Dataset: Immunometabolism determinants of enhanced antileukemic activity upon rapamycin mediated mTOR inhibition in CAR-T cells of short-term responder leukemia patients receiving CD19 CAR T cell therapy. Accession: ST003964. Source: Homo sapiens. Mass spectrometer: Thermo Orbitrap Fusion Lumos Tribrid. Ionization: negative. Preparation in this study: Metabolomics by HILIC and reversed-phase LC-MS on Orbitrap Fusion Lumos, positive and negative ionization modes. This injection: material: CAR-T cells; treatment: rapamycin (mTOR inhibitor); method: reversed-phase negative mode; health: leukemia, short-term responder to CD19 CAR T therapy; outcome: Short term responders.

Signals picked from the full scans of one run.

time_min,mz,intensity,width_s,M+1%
1.02,990.3049,2.7e5,5,-
1.02,380.9041,2.6e5,6,-
1.02,1269.1078,1.7e5,4,-
1.03,1155.7940,5.9e5,6,-
1.03,1019.8197,5.0e5,7,-
1.03,1133.1315,4.2e5,5,-
1.03,1201.1193,3.8e5,3,-
1.03,1337.2610,3.2e5,4,94
1.03,1246.1093,3.1e5,5,-
1.03,1223.7812,3.0e5,5,-
1.03,1342.7514,2.4e5,4,-
1.03,889.8272,1.7e5,4,-
1.04,956.8208,6.0e5,5,-
1.04,1025.1444,5.7e5,6,-
1.04,1087.8069,4.8e5,7,-
1.04,1318.7394,4.3e5,4,90
1.04,1412.7336,3.8e5,4,-
1.04,1345.2469,3.5e5,4,-
1.04,1178.4573,3.5e5,4,-
1.04,1472.7339,2.9e5,5,-
1.04,1302.4175,2.6e5,2,359
1.04,1371.2543,2.3e5,4,-
1.04,384.9587,1.8e5,5,-
1.05,1167.2931,6.6e5,5,70
1.05,1228.7711,5.8e5,5,-
1.05,775.3420,5.6e5,6,-
1.05,1065.1446,5.6e5,4,-
1.05,1311.2540,5.5e5,4,-
1.05,1229.1057,5.4e5,3,-
1.05,1404.7472,5.1e5,6,-
1.05,1178.1226,5.0e5,5,-
1.05,1042.4821,5.0e5,5,-
1.05,1319.4217,4.2e5,5,-
1.05,1110.4704,4.1e5,5,-
1.05,1002.8137,4.1e5,5,-
1.05,1149.2748,4.0e5,4,127
1.05,1234.4327,3.7e5,3,-
1.05,156.9755,3.2e5,8,-
1.05,957.1561,2.9e5,5,105
1.05,1379.2417,2.9e5,5,-
1.05,1303.7674,2.7e5,5,-
1.05,103.2046,2.3e5,5,-
1.06,1209.2734,7.3e5,6,-
1.06,974.1596,7.3e5,5,-
1.06,1042.1479,7.2e5,6,-
1.06,1141.2861,7.0e5,6,73
1.06,1206.1096,7.0e5,5,-
1.06,1143.4472,6.7e5,4,-
1.06,1155.4598,6.4e5,5,-
1.06,1243.2674,6.1e5,6,-
1.06,1251.4351,6.0e5,4,-
1.06,1378.7397,5.9e5,6,-
1.06,1296.7583,5.5e5,5,-
1.06,1256.7581,5.0e5,4,-
1.06,1235.2798,4.9e5,5,77
1.06,1025.4777,4.7e5,6,-
1.06,586.8822,4.6e5,6,-
1.06,1093.4650,4.6e5,5,-
1.06,1279.4224,4.4e5,4,-
1.06,1223.4477,4.3e5,5,-
1.06,1088.1423,4.2e5,4,-
1.06,1184.1156,4.2e5,5,-
1.06,1277.2600,4.1e5,5,91
1.06,1438.7383,3.9e5,5,-
1.06,631.3808,3.9e5,6,90
1.06,1211.7680,3.9e5,4,-
1.06,1252.1015,3.5e5,4,-
1.06,1279.7553,3.5e5,3,-
1.06,1303.2675,3.4e5,5,-
1.06,1320.0889,3.4e5,3,-
1.06,1314.0962,2.9e5,4,-
1.06,1297.4283,2.7e5,2,-
1.06,997.4913,2.6e5,4,-
1.07,979.4849,6.9e5,5,126
1.07,1047.2921,6.9e5,3,128
1.07,1274.0969,6.7e5,2,-
1.07,979.3044,6.4e5,5,137
1.07,1211.4338,6.3e5,5,-
1.07,1342.0853,6.3e5,5,-
1.07,884.8087,6.2e5,4,-
1.07,1352.7334,6.2e5,6,-
1.07,1093.1321,6.2e5,5,-
1.07,1234.0966,6.1e5,5,-
1.07,1370.7505,6.0e5,7,-
1.07,1201.2863,6.0e5,5,103
1.07,945.3103,6.0e5,5,-
1.07,1013.2984,5.9e5,5,128
1.07,997.1568,5.8e5,5,-
1.07,1002.4818,5.6e5,5,-
1.07,1116.1285,5.5e5,5,-
1.07,654.8704,5.4e5,5,-
1.07,1161.4526,5.2e5,4,-
1.07,1007.4720,5.0e5,4,-
1.07,1250.7519,4.9e5,6,-
1.07,1138.4575,4.9e5,5,-
1.07,951.4971,4.9e5,5,-
1.07,1115.2791,4.8e5,3,154
1.07,1075.7935,4.8e5,4,-
1.07,934.1596,4.6e5,4,-
1.07,1121.1185,4.6e5,4,-
1.07,707.3549,4.6e5,4,133
1.07,722.8579,4.5e5,5,-
1.07,518.8947,4.5e5,5,-
1.07,974.4942,4.5e5,5,-
1.07,596.8851,4.5e5,6,-
1.07,1098.4548,4.3e5,4,-
1.07,1302.0836,4.3e5,4,-
1.07,1138.7892,4.2e5,4,-
1.07,1081.2861,4.1e5,6,180
1.07,1269.2735,3.9e5,5,-
1.07,1297.0935,3.8e5,5,-
1.07,1189.1061,3.7e5,5,-
1.07,1053.4647,3.6e5,4,-
1.07,1035.4608,3.4e5,2,-
1.07,1217.2612,3.4e5,4,129
1.07,673.3612,3.3e5,4,-
1.07,1171.4341,3.1e5,4,-
1.07,1386.7249,3.1e5,3,113
1.07,1126.1093,2.9e5,4,-
1.07,1324.7425,2.5e5,6,-
1.08,877.3230,7.2e5,4,156
1.08,741.3487,6.9e5,4,-
1.08,952.7961,6.2e5,4,-
1.08,911.3167,5.9e5,5,114
1.08,984.8034,5.8e5,3,-
1.08,638.8659,5.6e5,6,-
1.08,1028.7709,5.4e5,6,-
1.08,1122.7641,5.1e5,3,-
1.08,1054.7784,4.7e5,5,-
1.08,1103.4473,4.5e5,3,-
1.08,1020.7842,4.1e5,5,-
1.09,840.8277,7.3e5,2,-
1.09,874.8202,6.7e5,2,-
1.09,816.8216,6.3e5,5,-
1.09,976.8017,6.0e5,4,-
1.09,748.8345,5.6e5,4,44
1.09,568.8782,5.0e5,2,-
1.09,416.8836,4.5e5,3,-
1.09,1190.7514,4.1e5,3,-
1.09,622.8450,2.6e5,5,-
1.10,651.8713,7.1e5,2,-
1.10,1024.7690,6.7e5,2,-
1.10,678.8466,6.6e5,2,-
1.10,128.9595,6.3e5,5,-
1.10,855.8332,5.8e5,3,-
1.10,821.8402,5.8e5,2,-
1.10,1040.7440,5.7e5,2,-
1.10,680.8482,3.5e5,3,-
1.10,957.8162,3.0e5,8,-
1.11,732.8179,6.9e5,2,-
1.13,179.0562,5.1e5,2,-
1.15,536.9650,7.3e5,2,-
1.15,634.7643,7.0e5,2,-
1.15,348.8198,6.5e5,2,-
1.15,574.7607,6.1e5,2,-
1.15,716.9270,6.1e5,2,-
1.15,278.8583,5.9e5,2,-
1.15,345.9455,5.8e5,2,-
1.15,406.7785,5.7e5,2,-
1.15,421.8842,5.5e5,2,-
1.15,346.7751,5.4e5,2,-
1.15,408.7757,5.4e5,2,-
1.15,483.8842,5.3e5,2,-
1.15,598.7867,5.2e5,2,-
1.15,258.8736,5.1e5,2,-
1.15,384.0882,5.1e5,2,-
1.15,516.8022,5.0e5,2,-
1.15,656.7456,4.9e5,2,-
1.15,288.8168,4.8e5,2,-
1.15,183.9631,4.5e5,2,-
1.15,418.8254,4.4e5,2,-
1.15,350.8170,4.1e5,2,-
1.15,286.8195,4.0e5,2,-
1.15,468.7783,3.7e5,2,-
1.15,131.0463,3.4e5,2,-
1.15,361.8806,3.1e5,2,-
1.15,142.9752,3.0e5,7,-
1.15,538.7853,2.9e5,2,-
1.15,403.7942,2.5e5,10,-
1.15,126.0032,2.4e5,2,-
1.15,373.0243,2.3e5,2,-
1.15,816.7234,2.3e5,5,-
1.15,303.9218,2.3e5,2,-
1.15,265.0208,2.3e5,2,-
1.15,311.0243,2.0e5,2,-
1.15,358.8695,1.8e5,2,-
1.15,170.9024,6.9e5,7,-
1.15,225.9866,6.2e5,3,-
1.15,138.9147,6.2e5,4,-
1.15,214.0487,6.1e5,4,-
1.15,352.8616,5.8e5,5,-
1.15,410.8203,5.5e5,3,-
1.15,385.9640,5.5e5,3,-
1.15,287.9868,5.3e5,3,-
1.15,407.9459,5.1e5,2,-
1.15,167.8369,4.0e5,7,-
1.15,108.9021,3.9e5,6,-
1.15,206.0016,3.5e5,3,-
1.15,138.8901,3.3e5,9,-
1.15,221.9844,3.2e5,4,-
